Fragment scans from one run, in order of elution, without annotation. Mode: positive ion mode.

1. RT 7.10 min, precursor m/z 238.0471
184.016|500
174.029|749
148.080|500
132.017|500
126.055|999
121.004|500
102.994|500
99.006|250
86.990|500
86.014|250
81.038|250
80.050|500
74.990|250
74.007|250
73.022|250
70.067|500
59.054|250
57.068|250

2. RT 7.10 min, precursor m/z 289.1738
243.050|606
186.025|454
175.124|454
170.099|999
158.038|303
153.072|606
150.074|606
140.022|454
125.076|303
124.092|606
122.076|303
116.074|303
112.026|303
98.064|303
85.041|758
84.049|303
70.071|303
60.057|454

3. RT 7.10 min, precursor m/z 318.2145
241.130|666
189.165|666
152.076|333
150.062|333
148.085|333
130.087|666
112.092|333
110.073|999
106.855|333
102.065|333
98.096|333
88.040|666
84.083|999
82.064|333
81.035|333
71.049|666
70.063|333
60.082|333

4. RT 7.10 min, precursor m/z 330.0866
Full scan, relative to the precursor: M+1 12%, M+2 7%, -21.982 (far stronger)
330.084|999
313.054|643
312.070|416
296.098|147
285.067|915
273.059|220
267.050|220
256.032|220
255.052|220
239.074|147
237.049|220
203.045|147
201.040|768
184.005|147
152.036|367
98.986|147
98.026|220
70.068|220

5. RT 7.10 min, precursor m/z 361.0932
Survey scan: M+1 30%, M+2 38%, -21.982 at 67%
315.141|151
312.078|151
296.098|999
279.069|301
278.079|377
269.139|151
251.086|226
223.078|151
195.085|151
191.050|151
186.100|151
167.044|301
158.096|151
152.038|151
136.062|226
123.061|151
71.068|226
70.065|151

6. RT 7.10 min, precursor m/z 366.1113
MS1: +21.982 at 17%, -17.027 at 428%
291.070|225
220.038|150
219.053|481
202.021|225
195.089|150
191.058|150
174.027|694
170.029|150
146.033|150
137.047|150
134.032|999
130.058|225
117.000|150
116.020|225
88.024|150
84.047|300
76.043|150
74.011|150

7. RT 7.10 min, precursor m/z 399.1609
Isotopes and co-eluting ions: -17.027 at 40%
340.934|93
298.114|140
250.103|999
163.047|93
145.038|140
136.065|640
134.027|93
122.076|47
103.022|47
102.056|447
100.075|140
97.031|233
84.043|47
74.064|47
72.080|47
71.088|93
70.065|93
56.052|93

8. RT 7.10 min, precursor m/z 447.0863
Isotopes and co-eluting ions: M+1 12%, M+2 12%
324.065|77
290.160|58
149.026|77
112.055|999
97.035|58

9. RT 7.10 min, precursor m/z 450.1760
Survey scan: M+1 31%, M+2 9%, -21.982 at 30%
433.216|230
363.211|230
349.123|345
331.109|922
328.172|230
324.073|345
299.209|230
286.116|230
227.120|460
177.041|345
136.067|999
130.053|230
129.109|230
112.056|345
104.056|115
97.030|345
84.084|230
69.099|115

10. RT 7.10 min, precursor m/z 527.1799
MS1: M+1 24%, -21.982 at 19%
527.177|999
522.271|19
347.109|19
322.986|9
305.101|9
273.177|9
271.193|19
239.751|9
226.094|9
213.093|9
189.022|9
163.061|19
145.055|9
138.936|9
123.055|9
105.032|9
86.091|9
61.019|9

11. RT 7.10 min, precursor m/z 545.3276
545.326|999
528.310|71
527.319|71
527.190|359
298.211|71
247.105|36
233.097|36
229.121|36
219.130|36
218.122|36
212.108|36
180.089|203
157.108|36
152.076|36
128.964|36
120.083|36
84.079|36
40.921|36

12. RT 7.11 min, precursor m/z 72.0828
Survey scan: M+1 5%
63.450|500
61.059|428
60.271|428
60.121|428
58.008|428
57.835|428
57.058|428
56.053|428
55.751|428
55.269|428
55.060|428
54.266|428
47.904|428
45.435|500
43.652|500
43.017|428
42.036|999
41.029|428

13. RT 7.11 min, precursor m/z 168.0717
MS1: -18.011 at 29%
150.069|250
138.053|250
122.063|250
112.064|250
109.068|500
98.058|250
97.055|250
95.063|999
94.064|250
81.045|250
68.054|250
53.038|250
46.064|214
45.035|500
44.920|250
44.049|214
42.035|214
40.951|214

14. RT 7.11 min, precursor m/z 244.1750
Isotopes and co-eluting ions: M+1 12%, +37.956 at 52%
153.088|101
124.065|50
112.058|50
109.078|50
107.093|50
103.884|50
101.113|101
101.011|101
98.035|50
84.082|999
72.081|101
70.068|202
68.911|50
67.040|50
60.047|50
57.070|50
56.053|50
52.010|50

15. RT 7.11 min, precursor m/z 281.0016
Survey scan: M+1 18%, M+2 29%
235.041|400
193.965|400
179.951|400
151.036|400
150.032|400
149.027|599
147.958|999
136.064|400
133.938|400
119.924|400
84.084|200
78.985|200
72.085|200
71.081|200
70.070|200
57.072|200
50.958|200
40.963|200

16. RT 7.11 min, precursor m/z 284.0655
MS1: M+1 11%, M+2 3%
206.028|649
168.072|171
150.058|140
140.998|84
138.056|174
136.067|84
126.058|999
109.031|140
108.046|495
98.987|56
98.062|285
97.031|56
89.063|56
84.045|177
81.036|84
80.051|56
60.046|56
55.056|56

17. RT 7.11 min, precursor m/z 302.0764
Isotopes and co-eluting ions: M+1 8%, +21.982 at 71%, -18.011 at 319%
248.040|58
206.026|389
168.072|250
150.058|148
144.068|46
141.001|61
138.054|118
126.058|999
124.043|54
109.033|140
108.049|189
98.062|117
84.045|394
81.034|82
80.050|43

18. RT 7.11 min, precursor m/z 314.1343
206.036|599
182.086|799
175.120|400
168.070|400
138.069|200
136.067|200
126.056|999
110.076|200
109.034|200
108.048|400
98.064|400
97.053|599
91.056|200
86.039|200
85.069|200
84.045|200
70.069|400
59.935|200

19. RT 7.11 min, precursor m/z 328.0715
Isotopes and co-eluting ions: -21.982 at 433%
328.075|365
311.043|365
310.062|365
292.198|365
283.048|365
253.031|547
231.116|547
208.137|365
208.009|365
180.070|365
149.101|365
148.025|365
115.038|365
98.986|547
98.030|365
70.070|999
69.075|182
57.067|182

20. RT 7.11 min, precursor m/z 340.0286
257.112|244
247.104|162
211.057|162
182.071|578
181.069|162
178.946|244
156.090|406
155.087|162
136.068|406
130.059|162
129.099|162
123.058|999
107.995|244
98.987|162
97.028|162
86.099|162
76.041|162
70.067|162

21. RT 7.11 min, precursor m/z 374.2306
287.151|577
272.151|577
225.141|577
200.072|385
197.111|999
183.077|385
181.031|385
155.084|577
140.085|770
136.064|577
115.087|385
113.077|385
102.059|385
86.096|385
84.084|385
75.055|385
70.065|770
46.067|577

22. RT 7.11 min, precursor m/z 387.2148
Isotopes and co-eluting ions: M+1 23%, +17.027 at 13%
387.210|813
370.186|488
272.181|999
255.151|325
254.175|488
231.099|325
225.143|325
175.119|325
129.107|163
127.059|163
114.069|163
112.092|325
105.131|163
98.889|163
97.035|163
70.067|488
61.889|163
46.915|163

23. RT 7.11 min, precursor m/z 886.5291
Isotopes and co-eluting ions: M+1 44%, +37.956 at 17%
450.371|500
447.997|500
443.919|500
400.139|500
387.218|999
370.908|500
364.398|500
347.242|500
337.135|500
328.171|500
272.167|500
223.149|500
175.117|500
156.153|500
125.033|500
119.133|500
84.873|500
47.069|500

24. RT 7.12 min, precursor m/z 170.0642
124.092|332
109.079|72
96.071|244
83.063|142
81.046|57
72.084|999
70.067|106
68.056|49
56.050|58

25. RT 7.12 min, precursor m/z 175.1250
130.100|43
124.092|54
101.018|70
84.083|67
83.064|43
72.081|188
70.065|999
60.058|124

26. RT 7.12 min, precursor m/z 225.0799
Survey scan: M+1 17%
139.125|55
136.026|326
134.031|55
96.084|373
90.019|999
88.025|378
82.999|55
82.069|73
70.068|320

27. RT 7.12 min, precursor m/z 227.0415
209.104|333
145.014|333
142.935|285
141.030|285
140.010|285
124.015|333
122.056|333
111.057|333
110.086|333
106.977|333
96.089|333
93.053|333
91.016|333
90.017|999
88.026|666
83.087|333
70.070|999
43.020|333

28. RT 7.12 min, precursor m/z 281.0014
202.053|400
199.088|400
181.963|400
181.064|400
179.956|400
178.958|400
151.033|599
150.028|400
149.036|400
147.955|999
136.062|400
85.032|200
71.089|200
70.075|200
67.047|200
58.064|200
57.072|200
44.053|200

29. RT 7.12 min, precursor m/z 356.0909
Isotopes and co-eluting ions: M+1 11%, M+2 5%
293.054|183
287.905|89
281.057|179
235.048|144
227.044|561
218.017|174
211.078|74
209.031|164
190.018|179
181.032|657
173.098|170
130.053|569
124.008|556
110.063|69
105.998|90
84.046|786
76.039|999
56.050|68

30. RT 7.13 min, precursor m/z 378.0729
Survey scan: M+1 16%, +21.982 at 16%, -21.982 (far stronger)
281.057|205
249.022|736
227.044|205
221.057|273
181.037|205
179.106|273
167.053|136
166.077|136
156.079|273
152.038|136
145.996|999
135.087|136
130.055|205
124.009|273
98.025|136
84.046|369
76.043|205
70.067|136

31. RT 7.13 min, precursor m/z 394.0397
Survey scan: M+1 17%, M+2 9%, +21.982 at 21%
394.038|400
377.286|400
349.013|999
247.047|400
244.011|400
165.065|200
161.963|400
155.031|200
147.092|200
145.987|400
141.967|200
137.046|200
130.053|400
127.023|200
120.951|200
113.064|400
107.017|200
76.983|200

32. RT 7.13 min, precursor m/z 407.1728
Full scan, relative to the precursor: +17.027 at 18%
347.033|500
310.187|749
241.086|500
213.135|500
204.102|500
196.062|500
195.118|500
150.059|250
149.072|250
138.060|250
136.074|500
132.046|999
129.065|250
126.057|749
123.061|999
104.052|250
84.047|250
70.067|749

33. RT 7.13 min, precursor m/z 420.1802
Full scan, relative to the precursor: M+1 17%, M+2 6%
258.118|999
184.091|86
150.038|43
148.063|43
147.085|43
136.067|43
130.061|43
129.103|86
123.058|86
115.883|43
113.027|43
111.047|43
104.109|936
97.030|86
86.109|43
84.084|43
71.090|86
70.070|43

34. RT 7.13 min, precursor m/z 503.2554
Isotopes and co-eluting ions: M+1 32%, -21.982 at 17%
348.073|126
334.827|126
302.045|126
300.163|999
281.026|126
258.127|126
237.008|126
227.069|126
203.110|632
196.081|126
186.081|253
179.056|126
144.072|126
126.055|126
123.058|126
113.134|126
104.107|126
102.033|126

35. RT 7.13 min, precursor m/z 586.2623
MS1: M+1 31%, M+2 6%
180.093|999

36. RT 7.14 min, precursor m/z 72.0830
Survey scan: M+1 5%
72.083|999
61.290|428
61.090|428
60.441|428
59.267|428
59.056|428
58.702|428
58.292|428
57.058|500
56.049|999
53.899|428
52.018|428
50.993|428
44.056|428
43.018|500
42.036|999
41.911|428
41.026|428

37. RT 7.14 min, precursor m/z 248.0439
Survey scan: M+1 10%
137.069|71
72.082|999

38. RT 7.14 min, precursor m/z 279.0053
201.054|118
149.029|999
57.070|115

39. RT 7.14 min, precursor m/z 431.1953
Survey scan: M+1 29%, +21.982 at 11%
386.201|278
310.092|185
304.174|185
287.142|278
284.132|185
259.108|278
256.142|370
241.091|185
194.104|185
187.079|185
184.083|185
175.126|185
155.085|463
148.065|278
130.053|185
127.091|185
70.068|999
46.069|185

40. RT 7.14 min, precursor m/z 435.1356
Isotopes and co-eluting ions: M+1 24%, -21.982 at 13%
431.246|84
394.051|126
349.015|84
308.103|277
291.005|84
284.064|126
252.132|126
233.067|210
179.054|999
168.070|126
162.026|320
144.016|84
126.057|84
116.021|42
112.047|42
85.081|42
84.047|42
76.022|84

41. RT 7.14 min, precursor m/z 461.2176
461.220|999
364.079|162
360.156|325
308.101|162
304.171|325
290.155|325
215.251|162
175.130|244
154.062|162
149.026|81
147.078|81
145.067|81
135.036|81
86.099|81
84.082|162
72.084|81
71.087|81
70.064|162

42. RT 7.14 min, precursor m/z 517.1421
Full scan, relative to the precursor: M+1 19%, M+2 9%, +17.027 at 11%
461.226|47
348.079|999
342.873|47
314.189|175
304.171|47
258.064|47
170.062|198
136.065|786
92.066|47
72.082|71

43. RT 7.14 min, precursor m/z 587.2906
587.288|196
515.165|98
458.105|148
440.229|98
348.094|98
316.160|999
314.177|98
272.138|49
243.052|49
219.109|49
181.102|197
180.095|991
170.049|49
169.103|98
143.091|49
136.067|98
130.090|49
110.079|98

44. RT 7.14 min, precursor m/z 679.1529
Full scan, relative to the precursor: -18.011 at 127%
662.115|599
661.131|400
540.068|599
539.095|400
522.059|400
500.059|400
428.048|400
425.038|400
415.046|599
378.075|400
348.092|400
324.063|400
211.216|400
181.810|200
181.096|200
136.069|400
123.056|999
97.033|400

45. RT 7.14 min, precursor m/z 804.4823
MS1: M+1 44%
804.480|999
795.386|143
787.423|143
548.949|72
545.018|72
542.039|72
527.286|72
523.855|72
500.165|72
479.929|72
415.035|72
406.195|72
387.456|72
318.000|72
268.906|72
150.064|143
119.024|72
70.067|143

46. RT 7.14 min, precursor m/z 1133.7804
1131.492|356
1131.341|356
928.507|356
879.163|356
804.488|356
700.369|356
699.380|356
569.342|533
568.327|999
498.316|356
497.291|533
489.238|356
488.256|711
470.234|711
428.405|356
371.166|356
272.172|711
226.134|178

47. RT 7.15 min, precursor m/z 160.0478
114.042|999
100.080|495
88.023|99
86.009|495
85.015|198
83.057|99
81.065|198
80.055|99
77.031|99
73.014|99
72.087|99
70.996|198
70.068|297
68.054|198
58.997|297
56.053|99
55.053|99
41.016|99

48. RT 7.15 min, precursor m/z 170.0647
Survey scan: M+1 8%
124.091|179
109.079|52
96.071|74
83.063|89
72.082|999
70.066|87
56.050|42
44.050|40

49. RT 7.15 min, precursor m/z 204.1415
158.031|94
144.070|157
138.061|157
126.058|94
124.089|125
112.024|94
109.030|94
98.064|125
97.031|94
96.045|277
85.029|94
84.083|999
81.036|94
72.083|865
70.066|125
56.051|125
53.040|63
43.019|63

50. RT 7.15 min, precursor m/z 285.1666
268.114|599
249.148|400
229.090|400
194.054|400
153.123|400
136.090|999
127.061|599
126.058|400
111.071|400
99.067|400
98.064|200
97.035|400
90.951|200
85.051|200
84.082|400
81.035|200
70.067|599
59.985|200

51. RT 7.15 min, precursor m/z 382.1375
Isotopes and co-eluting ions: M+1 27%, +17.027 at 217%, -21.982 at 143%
267.100|999
253.083|217
195.004|109
192.079|109
182.087|435
170.057|217
167.101|109
166.968|109
158.096|109
154.086|217
152.034|109
138.056|109
136.097|109
130.056|109
123.064|109
109.020|109
70.051|109
55.035|109

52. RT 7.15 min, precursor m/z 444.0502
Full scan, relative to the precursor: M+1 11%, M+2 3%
152.062|999

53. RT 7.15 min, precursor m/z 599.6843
378.070|120
352.157|40
324.769|40
310.769|40
300.185|40
260.116|40
251.113|40
223.116|40
205.126|40
199.114|40
184.169|40
183.154|120
152.062|999
135.033|40
130.000|40
117.126|40
97.028|120
72.082|40

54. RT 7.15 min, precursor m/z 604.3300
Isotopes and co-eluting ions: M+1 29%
604.330|999
587.271|35
560.271|52
399.199|35
359.208|52
346.212|17
341.176|17
312.165|17
285.083|17
272.189|17
255.129|17
213.133|17
211.196|17
204.086|35
203.110|17
96.004|17
70.066|17
58.923|17

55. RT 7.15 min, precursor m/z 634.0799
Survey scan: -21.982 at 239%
604.344|661
488.017|999
480.108|78
428.831|78
408.240|78
361.692|157
338.329|78
336.968|235
332.402|78
318.948|78
311.011|78
280.847|78
222.925|157
221.845|78
206.824|78
200.087|78
181.041|78
170.062|78

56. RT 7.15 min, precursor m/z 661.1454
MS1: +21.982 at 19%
661.150|182
598.148|182
539.102|182
521.090|182
491.030|182
428.057|182
425.050|182
415.052|273
348.089|791
343.130|182
247.103|492
229.087|182
175.061|91
136.065|364
123.059|999
116.858|91
104.091|182
97.034|182

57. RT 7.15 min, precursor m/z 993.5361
993.545|599
897.569|400
661.356|999
590.316|400
470.238|400
415.064|400
343.214|599
290.048|200
286.185|400
272.166|400
229.128|200
227.135|200
155.086|200
120.084|400
86.098|400
70.066|200
56.052|200
55.943|200

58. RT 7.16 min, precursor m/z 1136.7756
1136.765|500
1134.776|500
1134.644|500
1134.341|500
993.828|500
993.571|500
568.327|999
497.294|749
488.253|749
470.238|500
410.125|250
389.168|250
382.207|250
370.925|250
348.092|250
343.214|250
272.177|749
77.892|500

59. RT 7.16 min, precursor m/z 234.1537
207.882|100
173.088|100
155.075|250
151.871|100
123.059|999
111.045|250
110.077|100
101.062|250
89.064|100
85.042|50
84.083|785
83.053|150
80.050|150
78.035|50
70.067|50
56.053|100
55.054|50
45.037|100

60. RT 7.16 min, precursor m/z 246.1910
246.191|422
187.118|127
152.076|84
144.136|84
143.039|84
141.105|127
130.090|851
114.096|84
103.010|84
102.096|127
86.097|450
84.082|999
82.068|42
75.056|84
71.070|42
70.068|84
60.083|211
44.947|42

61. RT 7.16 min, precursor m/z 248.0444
137.070|42
136.067|104
72.082|999
70.067|53

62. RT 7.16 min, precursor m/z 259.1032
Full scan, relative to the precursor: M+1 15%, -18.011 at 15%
185.084|215
184.087|215
167.071|215
130.055|215
128.073|215
126.006|215
125.006|538
105.113|999
104.109|784
98.972|215
87.104|323
86.097|108
84.047|538
72.084|430
70.065|108
61.085|108
60.085|108
57.053|108

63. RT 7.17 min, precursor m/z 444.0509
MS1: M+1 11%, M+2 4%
152.062|999
97.030|122

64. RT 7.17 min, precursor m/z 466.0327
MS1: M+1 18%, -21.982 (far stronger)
314.984|98
296.962|196
216.999|245
200.936|659
174.044|245
173.022|49
152.060|999
148.065|49
136.064|49
135.033|49
127.065|49
126.058|98
123.052|49
120.974|49
119.012|49
97.031|147
85.079|49
70.065|49

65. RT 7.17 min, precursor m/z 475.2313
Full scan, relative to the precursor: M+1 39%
457.221|533
374.167|889
328.159|356
304.171|999
287.156|533
259.090|533
227.113|356
199.111|533
175.130|356
174.044|356
172.089|356
171.117|356
115.856|178
112.089|178
86.090|178
74.062|356
70.065|356
60.045|178

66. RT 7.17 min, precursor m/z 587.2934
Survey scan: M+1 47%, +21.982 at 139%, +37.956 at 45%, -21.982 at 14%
569.272|110
475.239|165
458.078|110
445.211|274
440.232|165
406.966|110
357.292|110
316.155|999
259.106|110
252.109|110
219.103|55
187.102|55
182.090|55
180.099|110
169.105|165
143.120|55
102.055|110
70.068|110

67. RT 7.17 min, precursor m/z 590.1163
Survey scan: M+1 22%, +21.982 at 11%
572.129|81
461.091|45
444.047|520
152.060|999

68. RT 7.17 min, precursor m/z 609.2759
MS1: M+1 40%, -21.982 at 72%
609.269|999
590.340|49
590.152|99
572.122|99
480.224|74
461.094|49
444.050|123
429.112|49
308.103|99
205.101|49
186.087|25
179.053|49
162.027|49
152.062|140
144.066|25
139.062|25
138.059|49
137.049|25

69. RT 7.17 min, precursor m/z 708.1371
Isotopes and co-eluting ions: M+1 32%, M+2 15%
609.297|244
608.891|162
586.052|244
568.022|162
542.098|508
524.087|999
444.109|244
428.059|719
395.397|162
342.134|162
318.935|81
316.840|81
243.723|81
232.101|244
136.064|244
97.030|81
90.977|81
59.889|81

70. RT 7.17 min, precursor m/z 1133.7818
1131.785|115
1131.619|270
1131.501|143
1131.350|304
812.496|115
699.391|263
570.328|115
569.332|212
568.336|723
498.313|115
497.294|444
489.253|148
488.265|312
470.240|555
371.171|115
273.184|86
272.175|999
226.132|86

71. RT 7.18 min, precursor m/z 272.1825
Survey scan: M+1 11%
255.155|75
254.169|75
213.137|75
195.120|112
178.995|75
175.121|346
158.100|112
157.122|75
153.078|75
140.086|75
130.104|75
116.074|187
112.092|150
98.065|150
70.068|999
60.059|150

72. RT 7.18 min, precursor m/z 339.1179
322.088|75
257.117|99
256.104|341
247.052|75
199.076|75
182.073|212
181.064|999
170.066|587
156.093|124
155.086|625
153.067|75
131.050|157
130.051|75
109.080|153
102.060|50
84.048|50
72.082|624
70.069|50

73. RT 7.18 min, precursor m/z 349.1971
262.167|62
227.120|57
147.085|72
137.066|999
136.065|789
98.036|43
97.031|70

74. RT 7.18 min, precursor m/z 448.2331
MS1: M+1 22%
448.238|999
404.212|80
373.186|53
333.194|53
330.150|53
310.132|53
276.177|80
262.160|80
257.175|53
250.105|53
241.141|151
228.106|53
223.124|53
201.124|53
137.066|133
136.064|106
129.108|80
84.048|53

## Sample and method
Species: Homo sapiens
Acquired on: ABI Sciex 6600 TripleTOF
Run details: genotype: wild type; strain: MCF-7; material: breast cancer cells; chromatography: Reversed phase; ACQUITY UPLC BEH Amide (100 x 2.1mm,1.7um)
Title: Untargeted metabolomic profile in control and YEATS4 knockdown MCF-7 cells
